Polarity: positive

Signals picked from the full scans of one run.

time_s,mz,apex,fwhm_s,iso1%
4,112.959,1.4e1,8,-
5,241.888,6.1e0,3,-
7,453.787,9.1e0,4,-
8,135.947,1.2e1,3,-
8,139.023,1.0e1,6,-
9,107.955,8.8e0,4,-
11,111.027,8.1e0,4,-
11,163.938,7.1e0,4,-
11,118.947,1.2e1,5,-
12,142.966,1.3e1,3,-
12,262.860,7.1e0,7,-
12,102.091,1.9e1,5,-
14,135.943,1.2e1,3,-
14,241.895,8.1e0,5,-
14,100.932,7.5e0,4,-
15,140.999,7.1e0,4,-
15,408.777,7.1e0,4,-
15,111.970,6.1e0,9,-
15,195.908,6.1e0,5,-
16,155.005,1.9e1,7,-
16,184.986,8.1e0,3,-
17,158.002,8.5e0,3,-
17,118.944,1.2e1,6,-
18,159.968,8.5e0,4,-
18,236.944,8.1e0,4,-
19,145.936,2.6e1,3,-
19,185.978,8.1e0,6,-
19,128.955,2.9e1,7,-
20,117.937,2.5e1,12,-
21,155.008,1.2e1,2,-
22,112.958,1.3e1,5,-
22,182.976,1.3e1,5,-
22,146.961,6.1e0,3,-
23,258.883,1.2e1,8,-
23,102.090,1.8e1,9,-
23,106.996,7.1e0,6,-
24,142.960,1.3e1,6,-
25,155.002,1.2e1,5,-
26,135.945,1.4e1,9,-
26,303.884,7.1e0,6,-
27,128.951,2.7e1,6,-
27,102.095,2.1e1,11,-
27,143.960,1.9e1,8,-
28,117.940,2.2e1,4,-
28,112.962,1.2e1,4,-
28,107.955,1.1e1,8,-
29,158.004,8.1e0,5,-
30,115.964,6.5e0,3,-
31,114.969,1.2e1,7,-
31,145.957,9.8e0,4,-
32,186.961,2.2e1,8,-
32,128.954,3.2e1,6,-
32,146.940,7.1e0,4,-
33,145.931,2.4e1,4,-
33,143.962,2.0e1,11,-
35,130.969,3.9e1,16,-
35,142.963,1.2e1,7,-
35,102.089,1.3e1,7,-
36,195.910,1.0e1,9,-
38,140.994,6.1e0,4,-
39,111.028,8.1e0,3,-
40,113.962,4.9e1,5,-
40,139.966,1.6e1,3,-
40,102.091,1.2e1,6,-
40,142.968,1.2e1,6,-
40,131.975,7.1e0,4,-
40,151.957,7.1e0,4,-
41,146.168,3.0e1,4,-
42,147.048,2.8e1,4,-
42,700.798,4.4e1,3,-
42,100.026,4.0e1,4,-
42,270.949,3.9e1,3,-
42,232.930,2.6e1,2,-
42,273.972,2.6e1,3,-
42,412.921,2.4e1,3,-
42,115.992,2.0e1,4,-
42,332.858,1.1e1,3,-
42,500.890,1.0e1,2,-
43,255.944,5.7e1,3,-
43,642.879,5.0e1,3,-
43,296.949,2.8e1,3,-
43,133.002,2.6e1,4,-
43,263.938,2.3e1,3,-
43,558.846,2.0e1,4,-
43,153.951,1.1e1,4,-
43,116.991,2.5e1,3,-
43,482.863,1.6e1,3,-
43,130.018,1.5e1,3,-
43,156.018,1.3e1,3,-
43,358.851,1.1e1,4,-
43,754.869,9.1e0,3,-
44,117.946,4.6e1,3,-
44,105.005,3.1e1,4,-
44,145.945,2.6e1,3,-
44,107.960,1.1e1,2,-
46,1023.543,4.6e1,2,-
47,1081.517,4.6e1,3,-
47,996.539,3.6e1,3,-
47,1192.471,3.3e1,4,-
47,1241.443,3.2e1,3,-
47,1084.508,5.1e1,3,-
47,950.559,5.0e1,3,-
47,1203.456,3.9e1,3,-
47,1169.451,3.7e1,3,-
48,210.888,4.9e1,3,-
48,1156.493,2.9e1,4,-
51,291.130,1.9e1,2,-
51,510.801,2.3e1,3,-
51,176.882,1.6e1,3,-
51,423.943,1.1e1,3,-
52,131.054,3.5e1,5,-
52,482.972,2.4e1,2,-
52,528.024,1.6e1,2,-
52,247.059,9.1e0,3,-
52,118.089,3.5e1,2,-
52,128.954,8.1e0,4,-
53,203.052,3.8e1,3,-
53,249.044,2.8e1,4,-
55,265.020,4.4e1,4,-
56,1749.563,5.6e1,3,-
56,134.047,5.2e1,8,-
56,503.205,4.9e1,3,-
56,161.094,4.7e1,5,-
56,129.020,1.2e1,5,-
56,149.063,1.1e1,6,-
56,1579.010,4.1e1,3,-
56,1049.328,2.8e1,4,-
56,120.069,1.5e1,4,-
57,279.054,4.9e1,3,-
57,696.227,4.1e1,3,53
57,1225.393,3.8e1,3,-
57,1055.329,2.9e1,3,-
57,1067.338,2.8e1,3,-
57,133.061,2.5e1,5,-
57,448.173,4.3e1,4,-
57,217.130,3.2e1,3,-
57,152.060,3.1e1,2,-
57,477.175,2.2e1,4,-
58,146.096,5.3e1,3,-
58,514.127,3.2e1,3,-
58,219.102,2.1e1,4,-
58,378.038,1.5e1,3,-
59,775.141,4.0e1,2,-
59,797.145,3.0e1,3,-
59,499.114,3.0e1,5,-
59,805.181,2.3e1,4,-
59,306.013,2.5e1,6,-
60,776.107,3.6e1,5,-
60,157.016,2.7e1,8,-
61,495.012,3.7e1,4,-
61,874.082,2.1e1,5,-
61,543.127,1.8e1,3,-
62,531.063,3.9e1,7,-
62,321.969,2.4e1,5,-
62,210.943,1.6e1,4,-
62,219.105,1.4e1,5,-
62,230.996,2.2e1,4,-
62,105.111,7.1e0,7,-
63,102.095,1.5e1,5,-
63,143.037,1.0e1,9,-
64,247.044,2.9e1,4,-
64,141.961,2.1e1,5,-
64,102.092,1.7e1,8,-
64,859.137,9.8e0,3,-
65,321.963,3.7e1,3,-
65,286.931,1.2e1,4,-
66,157.014,3.2e1,3,-
66,205.954,3.7e1,10,-
66,139.039,1.9e1,10,-
66,543.127,1.9e1,4,-
66,306.007,1.6e1,5,-
67,348.078,1.5e1,5,-
67,189.042,1.3e1,3,-
67,106.059,6.1e0,4,-
67,322.979,4.9e1,7,-
67,451.053,6.9e0,4,-
68,277.029,4.0e1,4,-
68,177.961,1.1e1,5,-
68,159.952,8.1e0,4,-
69,147.075,2.5e1,8,-
70,276.127,4.3e1,5,-
70,157.017,2.9e1,3,-
70,143.961,8.1e0,4,-
70,152.061,1.0e1,3,-
70,106.051,8.1e0,4,-
71,102.091,1.5e1,6,-
71,230.996,1.4e1,4,-
71,177.033,1.1e1,6,-
71,296.952,6.1e0,4,-
71,382.093,3.2e1,4,-
72,128.953,2.5e1,3,-
72,495.019,1.9e1,5,-
72,229.960,1.2e1,5,-
72,410.019,9.7e0,3,-
72,264.025,9.1e0,3,-
72,602.108,6.1e0,4,-
72,129.021,1.8e1,7,-
73,397.041,1.9e1,3,-
73,514.136,1.7e1,4,-
73,405.980,8.0e0,7,-
